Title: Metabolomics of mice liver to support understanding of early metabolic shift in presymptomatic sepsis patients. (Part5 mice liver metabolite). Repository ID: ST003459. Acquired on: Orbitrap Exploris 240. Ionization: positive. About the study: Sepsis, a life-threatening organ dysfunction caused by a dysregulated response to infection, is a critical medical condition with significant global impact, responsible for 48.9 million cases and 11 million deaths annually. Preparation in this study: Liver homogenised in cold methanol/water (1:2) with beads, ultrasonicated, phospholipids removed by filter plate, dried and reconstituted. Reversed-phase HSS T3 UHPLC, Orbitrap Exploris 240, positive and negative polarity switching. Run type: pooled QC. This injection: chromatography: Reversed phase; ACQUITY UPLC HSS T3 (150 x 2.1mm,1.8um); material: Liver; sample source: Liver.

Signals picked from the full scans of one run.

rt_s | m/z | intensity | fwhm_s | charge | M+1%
382 | 503.325 | 2.7e5 | 3 | - | -
382 | 389.559 | 2.4e5 | 3 | - | -
382 | 638.593 | 2.4e5 | 3 | 2 | 40
382 | 590.668 | 2.3e5 | 3 | - | -
382 | 653.687 | 2.2e5 | 3 | - | -
382 | 564.987 | 2.0e5 | 3 | - | -
382 | 707.895 | 2.0e5 | 3 | 2 | 68
382 | 762.061 | 2.0e5 | 3 | - | -
382 | 522.292 | 2.0e5 | 3 | - | -
382 | 502.474 | 1.6e5 | 3 | - | -
382 | 472.264 | 1.6e5 | 3 | 3 | 79
382 | 548.322 | 1.3e5 | 3 | - | -
383 | 272.186 | 9.3e5 | 3 | - | -
383 | 329.150 | 6.6e5 | 3 | - | -
383 | 565.304 | 6.1e5 | 3 | 3 | 114
383 | 416.213 | 5.6e5 | 2 | - | -
383 | 645.349 | 5.0e5 | 2 | - | -
383 | 253.165 | 3.7e5 | 3 | - | -
383 | 645.099 | 3.6e5 | 3 | - | -
383 | 659.605 | 3.2e5 | 2 | - | -
383 | 617.639 | 3.0e5 | 2 | - | -
383 | 507.267 | 2.7e5 | 3 | - | -
383 | 287.137 | 2.6e5 | 3 | - | -
383 | 595.340 | 2.6e5 | 3 | - | -
383 | 319.140 | 2.5e5 | 3 | - | -
383 | 261.127 | 2.3e5 | 5 | - | -
383 | 659.354 | 2.1e5 | 3 | 2 | 90
383 | 583.835 | 1.7e5 | 2 | - | -
383 | 592.823 | 1.5e5 | 4 | - | -
383 | 511.965 | 1.4e5 | 5 | - | -
384 | 540.664 | 1.4e6 | 3 | 3 | 93
384 | 333.156 | 5.5e5 | 3 | - | -
384 | 632.304 | 5.0e5 | 3 | - | -
384 | 393.745 | 4.6e5 | 2 | - | -
384 | 810.492 | 2.4e5 | 3 | 2 | 123
384 | 516.319 | 2.3e5 | 3 | - | -
384 | 634.314 | 2.2e5 | 3 | 3 | 119
384 | 397.256 | 2.0e5 | 3 | - | -
384 | 431.912 | 1.8e5 | 3 | - | -
384 | 576.827 | 6.4e5 | 3 | 2 | 70
384 | 379.222 | 6.1e5 | 3 | - | -
384 | 384.887 | 4.4e5 | 3 | 3 | 72
384 | 591.326 | 3.7e5 | 3 | - | -
384 | 756.417 | 3.4e5 | 3 | - | -
384 | 532.779 | 2.9e5 | 3 | 2 | 55
384 | 421.281 | 1.5e5 | 3 | - | -
384 | 784.440 | 1.3e5 | 3 | - | -
385 | 276.134 | 4.7e5 | 3 | - | -
385 | 202.084 | 3.4e5 | 3 | - | -
385 | 620.892 | 3.0e5 | 3 | - | -
385 | 786.644 | 3.0e5 | 2 | - | -
385 | 672.711 | 3.0e5 | 3 | - | -
385 | 627.655 | 2.8e5 | 3 | 2 | 76
385 | 672.544 | 2.5e5 | 3 | 3 | 129
385 | 787.045 | 2.4e5 | 4 | - | -
385 | 163.075 | 2.4e5 | 3 | - | -
385 | 756.752 | 2.1e5 | 3 | - | -
385 | 807.051 | 2.1e5 | 3 | - | -
385 | 538.285 | 2.1e5 | 3 | - | -
385 | 807.255 | 1.5e5 | 3 | - | -
385 | 786.443 | 1.4e5 | 3 | - | -
385 | 807.451 | 1.2e5 | 3 | - | -
386 | 418.753 | 1.1e6 | 3 | - | -
386 | 402.233 | 6.8e5 | 3 | - | -
386 | 579.293 | 4.6e5 | 3 | - | -
386 | 324.190 | 4.6e5 | 5 | - | -
386 | 387.260 | 3.3e5 | 3 | - | -
386 | 366.202 | 3.2e5 | 5 | - | -
386 | 786.846 | 2.9e5 | 3 | - | -
386 | 649.341 | 2.8e5 | 3 | - | -
386 | 513.278 | 1.9e5 | 3 | - | -
386 | 620.642 | 1.8e5 | 3 | - | -
386 | 328.127 | 1.7e5 | 3 | - | -
386 | 534.285 | 1.4e5 | 3 | - | -
386 | 279.136 | 1.3e5 | 3 | - | -
386 | 741.921 | 1.2e5 | 3 | - | -
386 | 417.745 | 1.4e6 | 3 | 2 | 47
386 | 524.598 | 8.9e5 | 3 | 3 | 77
386 | 482.765 | 8.2e5 | 3 | 2 | 49
386 | 361.714 | 3.1e5 | 3 | - | -
386 | 539.256 | 2.8e5 | 3 | - | -
386 | 691.865 | 2.6e5 | 3 | - | -
386 | 474.260 | 2.5e5 | 3 | 2 | 78
386 | 786.394 | 2.5e5 | 4 | 2 | 105
386 | 703.128 | 2.3e5 | 3 | - | -
386 | 407.229 | 1.4e5 | 7 | - | -
387 | 512.300 | 1.3e6 | 3 | 3 | 83
387 | 632.011 | 1.0e6 | 3 | 3 | 96
387 | 491.254 | 8.1e5 | 3 | 2 | 37
387 | 105.033 | 7.2e5 | 3 | - | -
387 | 701.912 | 7.2e5 | 3 | 2 | 80
387 | 180.065 | 6.7e5 | 3 | - | -
387 | 613.330 | 5.6e5 | 3 | 2 | 68
387 | 742.421 | 5.2e5 | 3 | - | -
387 | 780.947 | 5.1e5 | 3 | 2 | 101
387 | 431.262 | 3.1e5 | 3 | - | -
387 | 712.905 | 2.5e5 | 3 | - | -
387 | 672.344 | 2.4e5 | 5 | - | -
387 | 474.511 | 2.1e5 | 3 | - | -
387 | 684.378 | 1.8e5 | 3 | - | -
387 | 641.004 | 1.7e5 | 3 | 3 | 88
387 | 81.070 | 1.6e5 | 3 | - | -
387 | 736.409 | 1.4e5 | 3 | - | -
388 | 202.107 | 7.6e5 | 3 | - | -
388 | 216.123 | 7.4e5 | 3 | - | -
388 | 281.150 | 7.0e5 | 3 | - | -
388 | 767.947 | 6.6e5 | 3 | 2 | 90
388 | 272.090 | 6.3e5 | 3 | - | -
388 | 724.380 | 5.6e5 | 4 | - | -
388 | 701.044 | 5.4e5 | 3 | 3 | 116
388 | 390.203 | 5.0e5 | 3 | - | -
388 | 724.130 | 4.9e5 | 3 | 2 | 110
388 | 686.390 | 4.4e5 | 3 | 2 | 67
388 | 564.343 | 4.2e5 | 3 | 3 | 73
388 | 529.269 | 3.3e5 | 3 | 3 | 79
388 | 334.140 | 2.0e5 | 3 | - | -
388 | 557.322 | 1.9e5 | 3 | - | -
388 | 202.180 | 1.9e5 | 3 | - | -
388 | 260.130 | 1.9e5 | 3 | - | -
388 | 609.333 | 1.9e5 | 3 | - | -
388 | 596.331 | 1.6e5 | 3 | - | -
388 | 184.097 | 1.5e5 | 3 | - | -
388 | 744.660 | 1.5e5 | 3 | - | -
388 | 507.228 | 1.3e5 | 3 | - | -
388 | 678.110 | 9.9e5 | 5 | 2 | 55
388 | 733.903 | 8.0e5 | 3 | 2 | 75
388 | 706.386 | 4.4e5 | 3 | 1 | 32
388 | 421.256 | 4.0e5 | 3 | - | -
388 | 354.200 | 3.3e5 | 3 | - | -
388 | 522.794 | 3.3e5 | 3 | - | -
388 | 215.139 | 2.9e5 | 3 | - | -
388 | 316.223 | 2.4e5 | 4 | - | -
388 | 430.303 | 2.1e5 | 3 | - | -
388 | 620.353 | 1.9e5 | 3 | - | -
388 | 458.588 | 1.9e5 | 3 | - | -
388 | 156.102 | 1.8e5 | 3 | - | -
388 | 756.397 | 1.6e5 | 3 | - | -
388 | 389.588 | 1.4e5 | 5 | - | -
389 | 658.360 | 1.1e6 | 3 | 2 | 62
389 | 249.127 | 1.1e6 | 2 | - | -
389 | 784.083 | 1.0e6 | 3 | 3 | 151
389 | 588.565 | 8.7e5 | 2 | - | -
389 | 678.360 | 8.0e5 | 3 | - | -
389 | 588.314 | 6.2e5 | 3 | - | -
389 | 677.859 | 5.7e5 | 3 | - | -
389 | 371.228 | 5.7e5 | 3 | - | -
389 | 359.229 | 4.7e5 | 3 | - | -
389 | 696.120 | 4.0e5 | 3 | - | -
389 | 695.868 | 3.9e5 | 3 | - | -
389 | 573.817 | 3.4e5 | 3 | 2 | 83
389 | 711.400 | 2.8e5 | 3 | - | -
389 | 347.172 | 2.4e5 | 3 | - | -
389 | 704.388 | 1.8e5 | 3 | - | -
389 | 624.314 | 1.5e5 | 3 | - | -
390 | 536.299 | 1.0e6 | 3 | 1 | 22
390 | 117.070 | 7.8e5 | 4 | - | -
390 | 205.083 | 7.0e5 | 4 | - | -
390 | 86.096 | 5.1e5 | 3 | - | -
390 | 298.116 | 5.0e5 | 3 | - | -
390 | 754.893 | 4.8e5 | 3 | 2 | 76
390 | 259.108 | 3.8e5 | 3 | - | -
390 | 545.670 | 3.4e5 | 3 | - | -
390 | 727.884 | 3.0e5 | 3 | - | -
390 | 649.869 | 2.5e5 | 3 | - | -
390 | 583.378 | 2.4e5 | 5 | 2 | 88
390 | 827.104 | 2.3e5 | 3 | - | -
390 | 695.395 | 1.9e5 | 5 | - | -
390 | 377.185 | 1.9e5 | 3 | - | -
390 | 433.581 | 1.7e5 | 3 | - | -
390 | 378.734 | 1.2e6 | 3 | 2 | 48
390 | 490.786 | 1.2e6 | 3 | 2 | 49
390 | 508.612 | 8.9e5 | 3 | 3 | 98
390 | 285.124 | 8.6e5 | 3 | - | -
390 | 530.320 | 7.9e5 | 3 | 2 | 62
390 | 420.005 | 7.7e5 | 3 | - | -
390 | 458.309 | 7.6e5 | 3 | - | -
390 | 478.319 | 7.3e5 | 3 | 2 | 56
390 | 625.843 | 6.9e5 | 4 | 2 | 54
390 | 492.279 | 6.8e5 | 3 | - | -
390 | 420.256 | 5.5e5 | 3 | - | -
390 | 773.406 | 5.2e5 | 3 | 2 | 103
390 | 104.053 | 4.8e5 | 3 | - | -
390 | 472.324 | 4.7e5 | 3 | - | -
390 | 417.565 | 4.0e5 | 3 | 3 | 62
390 | 373.281 | 3.7e5 | 3 | - | -
390 | 430.244 | 3.3e5 | 3 | - | -
390 | 691.393 | 2.8e5 | 3 | - | -
390 | 789.374 | 2.8e5 | 3 | - | -
390 | 385.714 | 2.5e5 | 3 | - | -
390 | 316.127 | 2.3e5 | 3 | - | -
390 | 647.825 | 2.1e5 | 3 | - | -
390 | 609.372 | 1.4e5 | 3 | - | -
390 | 616.334 | 1.4e5 | 4 | - | -
391 | 309.145 | 7.0e5 | 3 | - | -
391 | 492.818 | 6.1e5 | 3 | 2 | 66
391 | 822.776 | 6.1e5 | 3 | 3 | 115
391 | 317.147 | 5.5e5 | 3 | - | -
391 | 675.881 | 2.9e5 | 3 | 2 | 86
391 | 726.764 | 2.8e5 | 3 | 3 | 165
391 | 473.578 | 2.5e5 | 3 | - | -
391 | 565.298 | 2.5e5 | 5 | - | -
391 | 652.312 | 2.1e5 | 3 | - | -
391 | 829.013 | 1.8e5 | 7 | - | -
391 | 187.126 | 1.7e5 | 339 | - | -
391 | 617.333 | 1.6e5 | 3 | - | -
391 | 196.096 | 1.5e5 | 4 | - | -
391 | 680.370 | 1.3e5 | 4 | - | -
391 | 683.850 | 1.2e5 | 3 | 2 | 132
392 | 787.955 | 1.1e6 | 3 | 2 | 74
392 | 387.260 | 1.0e6 | 5 | - | -
392 | 166.086 | 5.7e5 | 3 | - | -
392 | 789.938 | 5.6e5 | 3 | 2 | 81
392 | 586.831 | 4.9e5 | 4 | 2 | 67
392 | 626.811 | 4.2e5 | 3 | 2 | 75
392 | 446.260 | 4.2e5 | 3 | - | -
392 | 72.081 | 3.9e5 | 3 | - | -
392 | 533.349 | 3.7e5 | 3 | - | -
392 | 636.690 | 3.4e5 | 3 | - | -
392 | 782.396 | 3.3e5 | 3 | - | -
392 | 409.242 | 2.4e5 | 5 | - | -
392 | 414.248 | 2.3e5 | 3 | - | -
392 | 666.390 | 2.3e5 | 3 | - | -
392 | 577.310 | 2.1e5 | 3 | - | -
392 | 782.147 | 1.9e5 | 3 | - | -
392 | 297.127 | 1.4e6 | 3 | - | -
392 | 711.892 | 7.2e5 | 3 | 2 | 72
392 | 578.953 | 5.6e5 | 3 | 3 | 100
392 | 174.149 | 5.1e5 | 3 | - | -
392 | 565.856 | 4.8e5 | 3 | 2 | 49
392 | 638.135 | 4.5e5 | 2 | - | -
392 | 673.358 | 4.2e5 | 3 | 2 | 89
392 | 725.910 | 3.7e5 | 3 | 2 | 71
392 | 382.245 | 3.6e5 | 3 | - | -
392 | 579.980 | 2.9e5 | 3 | 3 | 107
392 | 360.213 | 2.8e5 | 3 | - | -
392 | 637.887 | 2.2e5 | 3 | - | -
392 | 418.209 | 1.8e5 | 3 | - | -
392 | 637.022 | 1.8e5 | 4 | - | -
392 | 636.543 | 1.5e5 | 3 | - | -
392 | 99.044 | 1.3e5 | 7 | - | -
393 | 491.251 | 1.2e6 | 5 | - | -
393 | 386.719 | 5.9e5 | 3 | 2 | 39
393 | 702.373 | 5.6e5 | 3 | 2 | 66
393 | 484.275 | 4.7e5 | 3 | 3 | 86
393 | 665.016 | 4.0e5 | 3 | - | -
393 | 366.202 | 3.7e5 | 3 | - | -
393 | 572.864 | 3.7e5 | 3 | 2 | 61
393 | 765.386 | 3.7e5 | 2 | - | -
393 | 765.586 | 3.1e5 | 2 | - | -
393 | 682.381 | 3.1e5 | 4 | 2 | 61
393 | 388.184 | 3.0e5 | 3 | - | -
393 | 705.635 | 2.8e5 | 3 | - | -
393 | 252.166 | 2.8e5 | 3 | - | -
393 | 705.386 | 2.5e5 | 5 | 2 | 66
393 | 665.685 | 2.4e5 | 5 | - | -
393 | 682.631 | 2.4e5 | 3 | - | -
393 | 634.315 | 2.0e5 | 3 | - | -
393 | 501.246 | 1.9e5 | 6 | - | -
393 | 788.413 | 1.4e5 | 3 | - | -
394 | 463.759 | 8.2e5 | 3 | 2 | 66
394 | 485.327 | 6.6e5 | 3 | - | -
394 | 345.213 | 5.1e5 | 3 | - | -
394 | 364.227 | 4.1e5 | 3 | - | -
394 | 503.325 | 4.0e5 | 3 | - | -
394 | 421.212 | 3.8e5 | 3 | - | -
394 | 638.388 | 3.8e5 | 3 | - | -
394 | 372.202 | 3.6e5 | 3 | - | -
394 | 690.131 | 3.5e5 | 3 | 2 | 47
394 | 688.403 | 2.8e5 | 3 | 2 | 78
394 | 529.950 | 2.6e5 | 3 | - | -
394 | 689.880 | 2.1e5 | 3 | - | -
394 | 794.426 | 1.9e5 | 3 | - | -
394 | 489.311 | 1.3e5 | 5 | - | -
394 | 478.272 | 9.1e5 | 3 | 2 | 48
394 | 867.438 | 3.6e5 | 2 | - | -
394 | 334.178 | 2.5e5 | 8 | - | -
394 | 575.323 | 2.5e5 | 5 | - | -
394 | 781.905 | 2.3e5 | 3 | - | -
394 | 764.793 | 2.2e5 | 3 | - | -
394 | 785.597 | 1.7e5 | 3 | - | -
395 | 598.356 | 1.3e6 | 3 | 1 | 33
395 | 578.359 | 1.2e6 | 3 | 2 | 60
395 | 620.338 | 9.3e5 | 3 | 1 | 32
395 | 282.143 | 6.3e5 | 4 | - | -
395 | 260.161 | 5.9e5 | 5 | - | -
395 | 273.121 | 4.0e5 | 3 | - | -
395 | 728.861 | 2.1e5 | 3 | - | -
395 | 223.154 | 2.1e5 | 13 | - | -
395 | 775.407 | 1.8e5 | 3 | - | -
395 | 688.132 | 1.2e5 | 3 | - | -
396 | 472.325 | 1.0e6 | 3 | - | -
396 | 875.032 | 7.2e5 | 3 | - | -
396 | 874.831 | 6.9e5 | 3 | - | -
396 | 874.631 | 6.3e5 | 3 | - | -
396 | 371.235 | 5.7e5 | 3 | - | -
396 | 875.233 | 5.3e5 | 3 | - | -
396 | 729.194 | 4.7e5 | 3 | 3 | 76
396 | 566.297 | 4.2e5 | 3 | 3 | 66
396 | 542.799 | 3.9e5 | 3 | - | -
396 | 729.027 | 3.7e5 | 3 | 3 | 124
396 | 688.695 | 3.6e5 | 3 | 3 | 120
396 | 697.705 | 3.0e5 | 3 | 3 | 90
396 | 874.430 | 2.8e5 | 3 | - | -
396 | 694.721 | 2.6e5 | 3 | - | -
396 | 604.350 | 2.2e5 | 3 | - | -
396 | 385.137 | 1.7e5 | 3 | - | -
396 | 651.706 | 1.7e5 | 3 | 3 | 131
396 | 382.226 | 1.4e5 | 3 | - | -
396 | 636.348 | 1.5e6 | 3 | 2 | 63
396 | 797.201 | 1.4e6 | 3 | - | -
396 | 796.800 | 1.3e6 | 3 | - | -
396 | 846.468 | 9.0e5 | 3 | 2 | 90
396 | 607.369 | 8.4e5 | 3 | 3 | 102
396 | 797.401 | 7.8e5 | 3 | - | -
396 | 796.599 | 7.2e5 | 3 | 1 | 60
396 | 302.208 | 6.9e5 | 3 | - | -
396 | 331.989 | 6.5e5 | 3 | 3 | 79
396 | 612.041 | 4.3e5 | 3 | 3 | 100
396 | 514.372 | 3.7e5 | 3 | - | -
396 | 664.168 | 3.7e5 | 3 | 2 | 88
396 | 324.190 | 3.6e5 | 4 | - | -
396 | 511.793 | 3.4e5 | 3 | - | -
396 | 171.113 | 3.0e5 | 5 | - | -
396 | 574.320 | 2.8e5 | 4 | - | -
396 | 489.275 | 2.6e5 | 3 | 2 | 74
396 | 616.340 | 2.4e5 | 3 | - | -
396 | 877.633 | 2.1e5 | 3 | - | -
396 | 780.414 | 2.0e5 | 3 | - | -
396 | 644.910 | 2.0e5 | 3 | - | -
396 | 346.234 | 1.9e5 | 3 | - | -
396 | 630.327 | 1.8e5 | 4 | - | -
396 | 786.001 | 1.6e5 | 3 | - | -
396 | 749.759 | 1.5e5 | 3 | - | -
396 | 807.578 | 1.4e5 | 3 | - | -
397 | 336.192 | 1.3e6 | 3 | 1 | 15
397 | 368.161 | 1.2e6 | 3 | - | -
397 | 524.004 | 7.6e5 | 3 | 3 | 73
397 | 358.174 | 7.4e5 | 3 | - | -
397 | 433.748 | 7.2e5 | 3 | 2 | 53
397 | 497.794 | 7.1e5 | 3 | 2 | 59
397 | 296.158 | 6.4e5 | 3 | - | -
397 | 256.166 | 5.6e5 | 3 | - | -
397 | 413.756 | 5.2e5 | 3 | - | -
397 | 646.321 | 5.1e5 | 3 | - | -
397 | 581.668 | 3.9e5 | 3 | - | -
397 | 490.287 | 3.6e5 | 3 | - | -
397 | 492.269 | 3.1e5 | 3 | - | -
397 | 418.209 | 3.0e5 | 3 | - | -
397 | 497.480 | 2.8e5 | 3 | - | -
397 | 225.160 | 2.3e5 | 3 | - | -
397 | 503.263 | 1.9e5 | 3 | - | -
397 | 742.549 | 1.8e5 | 3 | - | -
397 | 511.284 | 1.6e5 | 3 | - | -
397 | 849.435 | 1.6e5 | 8 | - | -
397 | 582.002 | 1.4e5 | 3 | - | -
398 | 255.132 | 1.4e6 | 4 | - | -
398 | 449.241 | 1.2e6 | 3 | - | -
398 | 449.040 | 1.1e6 | 3 | - | -
398 | 373.281 | 7.3e5 | 3 | - | -
398 | 449.441 | 7.1e5 | 3 | - | -
398 | 580.070 | 5.7e5 | 3 | - | -
398 | 449.642 | 4.3e5 | 3 | - | -
398 | 772.758 | 4.1e5 | 3 | 3 | 104
398 | 709.386 | 3.4e5 | 3 | 3 | 79
398 | 187.097 | 2.8e5 | 4 | - | -
398 | 586.004 | 2.5e5 | 3 | 3 | 112
398 | 568.346 | 2.3e5 | 3 | - | -
398 | 171.101 | 2.0e5 | 8 | - | -
398 | 755.389 | 1.9e5 | 4 | - | -
398 | 567.297 | 1.8e5 | 4 | - | -
398 | 831.415 | 9.6e5 | 3 | 1 | 14
398 | 831.617 | 7.8e5 | 3 | - | -
398 | 831.218 | 6.8e5 | 3 | - | -
398 | 527.356 | 5.3e5 | 3 | - | -
398 | 504.613 | 5.2e5 | 3 | - | -
398 | 623.842 | 4.6e5 | 4 | - | -
398 | 671.446 | 4.3e5 | 3 | - | -
398 | 580.320 | 3.9e5 | 3 | - | -
398 | 832.018 | 3.9e5 | 3 | - | -
398 | 623.592 | 3.7e5 | 3 | 2 | 94
398 | 756.417 | 2.9e5 | 3 | - | -
398 | 213.160 | 2.9e5 | 6 | - | -
399 | 377.146 | 1.0e6 | 3 | - | -
399 | 399.128 | 6.3e5 | 3 | - | -
399 | 831.821 | 5.4e5 | 3 | - | -
399 | 799.803 | 5.3e5 | 3 | - | -
399 | 607.848 | 5.2e5 | 3 | - | -
399 | 327.137 | 4.5e5 | 6 | - | -
399 | 800.004 | 4.0e5 | 3 | - | -
399 | 799.603 | 3.8e5 | 3 | - | -
399 | 603.318 | 3.0e5 | 3 | - | -
399 | 262.165 | 2.5e5 | 3 | - | -
399 | 799.400 | 2.4e5 | 4 | 1 | 50
399 | 509.285 | 2.3e5 | 3 | - | -
399 | 350.206 | 2.3e5 | 4 | - | -
399 | 800.204 | 1.9e5 | 5 | - | -
399 | 612.648 | 1.6e5 | 3 | 3 | 99
400 | 559.802 | 1.0e6 | 3 | 2 | 62
400 | 336.138 | 6.8e5 | 3 | - | -
400 | 318.202 | 5.5e5 | 3 | - | -
